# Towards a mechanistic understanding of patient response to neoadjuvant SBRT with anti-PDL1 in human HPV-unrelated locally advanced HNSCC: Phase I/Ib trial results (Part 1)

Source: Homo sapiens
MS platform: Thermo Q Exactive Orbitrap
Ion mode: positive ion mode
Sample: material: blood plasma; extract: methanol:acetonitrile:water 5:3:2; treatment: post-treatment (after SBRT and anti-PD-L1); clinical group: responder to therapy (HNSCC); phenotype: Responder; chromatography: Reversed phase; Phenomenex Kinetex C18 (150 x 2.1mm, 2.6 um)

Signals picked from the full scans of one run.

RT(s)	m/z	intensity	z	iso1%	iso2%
37	268.962	1.1e5	-	-	-
37	847.325	1.0e5	-	-	-
37	422.926	9.4e4	-	-	-
37	343.025	8.7e4	-	-	-
37	188.176	6.8e4	-	-	-
37	478.835	2.5e5	-	-	-
37	836.791	2.5e5	-	-	-
37	750.784	2.4e5	-	-	-
37	896.792	2.4e5	-	-	-
37	818.772	2.3e5	-	-	-
37	396.872	2.3e5	-	-	-
37	546.823	2.2e5	-	-	-
37	614.810	2.1e5	-	-	-
37	608.868	1.5e5	-	-	-
37	276.871	1.3e5	-	-	-
37	600.835	1.2e5	-	-	-
37	342.861	1.2e5	-	-	-
37	195.099	1.0e5	-	-	-
37	84.912	1.0e5	-	-	-
37	79.990	1.3e5	-	-	-
37	624.846	2.4e5	-	-	-
37	708.807	2.3e5	-	-	-
37	285.988	2.0e5	-	-	-
37	376.983	1.9e5	-	-	-
37	473.956	1.8e5	-	-	-
37	776.793	1.7e5	-	-	-
37	189.134	9.7e4	-	-	-
38	180.987	2.4e5	-	-	-
38	172.095	2.3e5	-	-	-
38	150.112	2.3e5	-	-	-
38	202.006	2.0e5	-	-	-
38	308.954	1.9e5	-	-	-
38	305.960	1.8e5	-	-	-
38	381.079	1.5e5	-	-	-
38	165.988	1.5e5	-	-	-
38	237.973	1.4e5	-	-	-
38	209.012	8.3e4	-	-	-
38	148.935	1.8e5	-	-	-
38	139.531	1.8e5	-	-	-
38	280.092	1.7e5	-	-	-
38	114.893	1.5e5	-	-	-
38	192.999	1.5e5	-	-	-
38	103.039	7.4e4	-	-	-
38	350.049	2.6e5	-	-	-
38	115.087	2.1e5	-	-	-
38	158.040	1.9e5	-	-	-
38	284.995	1.9e5	-	-	-
38	227.125	1.8e5	-	-	-
38	298.101	1.8e5	-	-	-
38	336.940	1.7e5	-	-	-
39	124.039	1.9e5	-	-	-
39	157.061	1.5e5	-	-	-
39	173.092	2.0e5	-	-	-
39	80.050	1.9e5	-	-	-
39	288.929	2.6e5	-	-	-
39	154.084	2.4e5	-	-	-
39	88.113	2.3e5	-	-	-
39	170.042	2.2e5	-	-	-
39	178.086	2.2e5	-	-	-
39	157.097	2.1e5	-	-	-
39	214.051	2.1e5	-	-	-
39	210.062	2.1e5	-	-	-
39	163.060	2.1e5	-	-	-
39	113.035	2.0e5	-	-	-
39	170.033	1.9e5	-	-	-
39	298.052	1.8e5	-	-	-
39	142.047	1.7e5	-	-	-
39	174.149	1.7e5	-	-	-
39	112.040	1.7e5	-	-	-
39	243.027	1.5e5	-	-	-
39	130.526	1.4e5	-	-	-
39	227.064	1.3e5	-	-	-
39	112.076	1.2e5	-	-	-
39	141.959	9.0e4	-	-	-
39	171.063	8.8e4	-	-	-
40	182.985	2.3e5	-	-	-
40	432.047	2.3e5	-	-	-
40	188.035	1.7e5	-	-	-
40	219.047	1.7e5	-	-	-
40	178.134	1.6e5	-	-	-
40	69.071	1.5e5	-	-	-
40	149.060	1.5e5	-	-	-
40	434.044	1.3e5	-	-	-
40	255.037	1.2e5	-	-	-
40	315.066	1.2e5	-	-	-
40	181.009	1.2e5	-	-	-
40	117.055	1.2e5	-	-	-
40	232.044	1.1e5	-	-	-
40	101.060	9.5e4	-	-	-
40	354.077	9.0e4	-	-	-
40	100.040	8.5e4	-	-	-
40	593.157	7.0e4	-	-	-
40	239.149	2.3e5	-	-	-
40	210.050	2.2e5	-	-	-
40	156.027	2.1e5	-	-	-
40	162.058	2.1e5	-	-	-
40	97.534	2.0e5	-	-	-
40	158.003	1.6e5	-	-	-
40	249.045	1.5e5	-	-	-
40	441.109	1.3e5	-	-	-
40	370.073	1.1e5	-	-	-
40	110.020	2.3e5	-	-	-
40	214.836	1.8e5	-	-	-
40	256.820	1.7e5	-	-	-
40	279.056	1.5e5	-	-	-
40	154.880	1.4e5	-	-	-
40	158.012	1.4e5	-	-	-
40	199.991	1.3e5	-	-	-
40	181.026	1.3e5	-	-	-
40	200.859	1.1e5	-	-	-
40	111.021	1.0e5	-	-	-
40	306.049	1.0e5	-	-	-
41	96.045	2.6e5	-	-	-
41	222.888	2.3e5	-	-	-
41	312.952	2.0e5	-	-	-
41	200.907	2.0e5	-	-	-
41	139.018	1.8e5	-	-	-
41	582.207	1.6e5	1	50	-
41	258.865	1.5e5	-	-	-
41	332.958	1.4e5	-	-	-
41	314.950	1.4e5	-	-	-
41	390.112	1.1e5	-	-	-
41	508.188	1.0e5	-	-	-
41	610.184	1.0e5	-	-	-
41	134.039	9.7e4	-	-	-
41	307.997	9.6e4	-	-	-
41	296.020	9.3e4	-	-	-
41	199.068	9.2e4	-	-	-
41	226.084	8.6e4	-	-	-
41	142.086	8.5e4	-	-	-
41	656.225	8.4e4	-	-	-
41	98.513	8.0e4	-	-	-
41	162.076	2.0e5	-	-	-
41	338.985	1.8e5	-	-	-
41	122.547	1.7e5	-	-	-
41	183.975	1.5e5	-	-	-
41	278.881	1.4e5	-	-	-
41	181.071	1.4e5	-	-	-
41	124.938	1.1e5	-	-	-
41	125.082	9.4e4	-	-	-
41	75.045	8.0e4	-	-	-
41	158.154	6.4e4	-	-	-
41	316.994	6.6e4	-	-	-
41	382.866	5.4e4	-	-	-
41	122.060	4.9e4	-	-	-
41	667.176	4.5e4	-	-	-
42	156.984	1.7e5	-	-	-
42	205.118	1.7e5	-	-	-
42	218.984	1.5e5	-	-	-
42	261.037	1.4e5	-	-	-
42	240.925	1.4e5	-	-	-
42	258.110	1.0e5	-	-	-
42	345.963	6.5e4	-	-	-
42	116.011	6.2e4	-	-	-
42	212.043	5.1e4	-	-	-
42	144.138	5.0e4	-	-	-
42	144.009	4.2e4	-	-	-
42	584.205	4.0e4	-	-	-
42	196.097	4.0e4	-	-	-
42	594.158	3.9e4	-	-	-
42	192.069	3.9e4	-	-	-
42	205.082	2.1e5	-	-	-
42	102.092	1.4e5	-	-	-
42	81.018	1.1e5	-	-	-
42	84.058	1.1e5	-	-	-
42	246.090	8.9e4	-	-	-
42	385.980	6.1e4	-	-	-
42	181.999	5.2e4	-	-	-
42	343.005	4.4e4	-	-	-
42	288.004	4.3e4	-	-	-
42	168.102	3.5e4	-	-	-
42	177.958	3.1e4	-	-	-
43	84.056	1.9e5	-	-	-
43	160.060	5.1e4	-	-	-
43	187.071	1.7e5	-	-	-
43	263.124	8.8e4	-	-	-
43	100.989	6.9e4	-	-	-
43	325.977	6.5e4	-	-	-
43	80.025	5.5e4	-	-	-
43	317.056	5.0e4	-	-	-
43	262.140	4.9e4	-	-	-
43	172.206	4.0e4	-	-	-
43	536.165	3.3e4	-	-	-
43	150.091	3.2e4	-	-	-
43	101.035	3.0e4	-	-	-
44	359.957	8.8e4	-	-	-
44	182.104	4.6e4	-	-	-
44	116.995	3.4e4	-	-	-
44	97.065	3.2e4	-	-	-
44	169.061	1.8e5	-	-	-
44	150.039	8.8e4	-	-	-
44	120.012	5.7e4	-	-	-
44	180.069	5.5e4	-	-	-
44	129.074	3.1e4	-	-	-
44	163.039	3.0e4	-	-	-
44	174.128	3.0e4	-	-	-
44	185.092	2.5e4	-	-	-
44	323.980	1.9e5	-	-	-
44	445.120	1.8e5	-	-	-
44	464.131	1.2e5	-	-	-
44	519.139	8.7e4	1	49	-
44	149.027	6.0e4	-	-	-
44	153.022	6.0e4	-	-	-
44	361.954	5.3e4	-	-	-
44	130.123	4.3e4	-	-	-
44	112.062	3.7e4	-	-	-
44	85.040	3.5e4	-	-	-
44	595.135	2.9e4	-	-	-
45	201.074	3.1e4	-	-	-
45	100.022	2.5e4	-	-	-
46	203.082	4.5e4	-	-	-
46	208.097	2.3e4	-	-	-
46	215.066	3.7e4	-	-	-
46	89.072	3.4e4	-	-	-
46	85.048	2.4e4	-	-	-
47	154.086	1.1e5	-	-	-
47	117.103	8.7e4	-	-	-
47	235.169	2.4e4	-	-	-
47	119.082	2.3e4	-	-	-
48	87.081	3.0e4	-	-	-
48	191.018	2.9e4	-	-	-
48	99.045	2.0e5	-	-	-
48	129.055	1.7e5	-	-	-
48	129.046	1.2e5	-	-	-
48	192.032	4.5e4	-	-	-
48	141.055	4.3e4	-	-	-
48	709.073	3.6e4	-	-	-
48	121.102	3.5e4	-	-	-
48	183.996	3.1e4	-	-	-
48	172.170	2.9e4	-	-	-
48	81.034	2.3e4	-	-	-
49	713.067	7.8e4	-	-	-
49	338.050	7.5e4	-	-	-
49	711.069	7.1e4	-	-	-
49	715.064	6.7e4	-	-	-
49	340.047	5.8e4	-	-	-
49	177.044	4.9e4	-	-	-
49	179.041	4.4e4	-	-	-
49	336.053	3.7e4	-	-	-
49	717.061	3.3e4	-	-	-
49	168.049	3.2e4	-	-	-
49	116.043	2.9e4	-	-	-
49	154.123	2.3e4	-	-	-
49	204.063	4.5e4	-	-	-
49	106.050	3.2e4	-	-	-
49	200.092	2.9e4	-	-	-
50	147.044	8.5e4	-	-	-
50	168.961	5.4e4	-	-	-
50	133.968	5.1e4	-	-	-
50	153.127	4.6e4	-	-	-
50	202.029	4.4e4	-	-	-
50	294.101	4.0e4	-	-	-
50	211.169	3.8e4	-	-	-
50	195.968	3.7e4	-	-	-
50	185.081	3.2e4	-	-	-
50	188.092	3.1e4	-	-	-
50	317.056	3.1e4	-	-	-
50	121.065	3.1e4	-	-	-
50	159.065	2.9e4	-	-	-
50	389.973	2.8e4	-	-	-
50	201.148	2.8e4	-	-	-
50	176.055	2.7e4	-	-	-
50	87.101	1.3e5	-	-	-
50	465.127	7.2e4	-	-	-
50	95.086	6.7e4	-	-	-
50	176.030	4.4e4	-	-	-
50	241.180	3.1e4	-	-	-
50	109.065	2.8e4	-	-	-
51	315.080	2.5e5	-	-	-
51	183.084	2.4e5	-	-	-
51	147.029	2.4e5	-	-	-
51	175.024	2.0e5	-	-	-
51	236.998	1.9e5	-	-	-
51	229.155	1.8e5	-	-	-
51	480.157	1.8e5	-	-	-
51	242.982	1.6e5	-	-	-
51	139.003	1.2e5	-	-	-
51	172.956	1.1e5	-	-	-
51	119.049	9.4e4	-	-	-
51	230.990	9.3e4	-	-	-
51	205.029	6.7e4	-	-	-
51	157.013	6.7e4	-	-	-
51	174.034	6.6e4	-	-	-
51	189.959	6.4e4	-	-	-
51	281.922	6.3e4	-	-	-
51	111.008	5.9e4	-	-	-
51	272.008	5.1e4	-	-	-
51	137.079	4.8e4	-	-	-
51	335.977	4.3e4	-	-	-
51	149.940	4.1e4	-	-	-
51	482.154	4.0e4	-	-	-
51	403.968	4.0e4	-	-	-
51	174.954	3.6e4	-	-	-
51	252.972	3.6e4	-	-	-
51	291.951	3.3e4	-	-	-
51	121.040	3.2e4	-	-	-
51	227.022	2.9e4	-	-	-
51	166.943	2.8e4	-	-	-
51	197.117	2.5e4	-	-	-
51	443.986	3.9e4	-	-	-
51	536.165	3.4e4	-	-	-
51	379.991	3.2e4	-	-	-
51	185.092	3.2e4	-	-	-
51	253.216	3.0e4	-	-	-
51	359.028	2.8e4	-	-	-
51	182.029	2.8e4	-	-	-
51	269.247	2.6e4	-	-	-
51	107.086	2.6e4	-	-	-
52	190.988	3.4e4	-	-	-
53	162.058	7.9e4	-	-	-
53	166.058	5.6e4	-	-	-
53	225.185	3.6e4	-	-	-
53	69.071	3.6e4	-	-	-
53	174.957	3.5e4	-	-	-
53	95.050	2.8e4	-	-	-
53	112.067	2.7e4	-	-	-
53	215.164	2.5e4	-	-	-
53	595.136	2.5e4	-	-	-
53	168.013	5.3e4	-	-	-
53	140.071	8.0e4	-	-	-
53	194.975	3.5e4	-	-	-
53	406.138	3.4e4	-	-	-
53	165.091	3.2e4	-	-	-
53	159.102	3.2e4	-	-	-
53	127.059	3.1e4	-	-	-
53	183.065	3.1e4	-	-	-
53	357.066	3.0e4	-	-	-
53	237.221	2.9e4	-	-	-
53	217.106	2.6e4	-	-	-
53	111.541	2.4e4	-	-	-
53	172.170	2.4e4	-	-	-
54	214.004	7.3e4	-	-	-
54	192.976	4.6e4	-	-	-
54	212.092	3.4e4	-	-	-
54	201.076	3.3e4	-	-	-
54	200.092	3.2e4	-	-	-
55	119.082	2.9e4	-	-	-
56	199.046	5.1e4	-	-	-
56	510.185	3.3e4	-	-	-
56	155.975	2.8e4	-	-	-
56	174.076	2.7e4	-	-	-
56	762.178	2.6e4	-	-	-
56	151.950	2.5e4	-	-	-
56	109.102	1.0e5	-	-	-
56	87.045	8.8e4	-	-	-
56	190.979	7.4e4	-	-	-
56	153.998	6.9e4	-	-	-
56	91.028	5.9e4	-	-	-
56	149.953	5.1e4	-	-	-
56	167.963	3.9e4	-	-	-
56	187.133	3.5e4	-	-	-
56	363.036	2.9e4	-	-	-
56	182.058	2.9e4	-	-	-
56	113.108	2.8e4	-	-	-
56	359.028	2.6e4	-	-	-
56	126.066	4.0e4	-	-	-
56	138.066	3.3e4	-	-	-
56	129.091	3.1e4	-	-	-
56	179.092	2.8e4	-	-	-
56	594.158	2.8e4	-	-	-
57	129.055	1.6e5	-	-	-
57	82.538	1.6e5	-	-	-
57	221.117	2.6e4	-	-	-
57	216.123	2.5e4	-	-	-
57	539.146	2.4e4	-	-	-
57	150.078	2.4e4	-	-	-
57	83.537	2.9e4	-	-	-
57	161.970	2.5e4	-	-	-
57	411.094	2.4e4	-	-	-
58	262.038	1.1e5	-	-	-
58	276.144	5.5e4	-	-	-
58	109.065	2.2e4	-	-	-
58	87.081	3.0e4	-	-	-
58	200.201	2.8e4	-	-	-
58	188.092	3.2e4	-	-	-
58	145.041	2.7e4	-	-	-
59	140.082	4.0e4	-	-	-
59	82.066	3.1e4	-	-	-
59	179.107	2.5e4	-	-	-
59	100.511	2.5e4	-	-	-
60	151.075	5.0e4	-	-	-
61	129.055	1.5e5	-	-	-
61	218.139	1.3e5	-	-	-
61	226.084	6.6e4	-	-	-
61	115.964	4.8e4	-	-	-
61	241.179	2.8e4	-	-	-
61	90.977	2.8e4	-	-	-
61	106.050	2.7e4	-	-	-
61	211.133	2.7e4	-	-	-
61	146.060	2.6e4	-	-	-
61	118.032	2.6e4	-	-	-
61	119.086	2.3e4	-	-	-
61	269.247	2.4e4	-	-	-
61	193.122	2.3e4	-	-	-
62	104.031	3.0e4	-	-	-
62	83.038	2.4e4	-	-	-
62	102.536	1.1e5	-	-	-
62	594.158	3.3e4	-	-	-
62	227.022	2.3e4	-	-	-
62	658.224	2.3e4	-	-	-
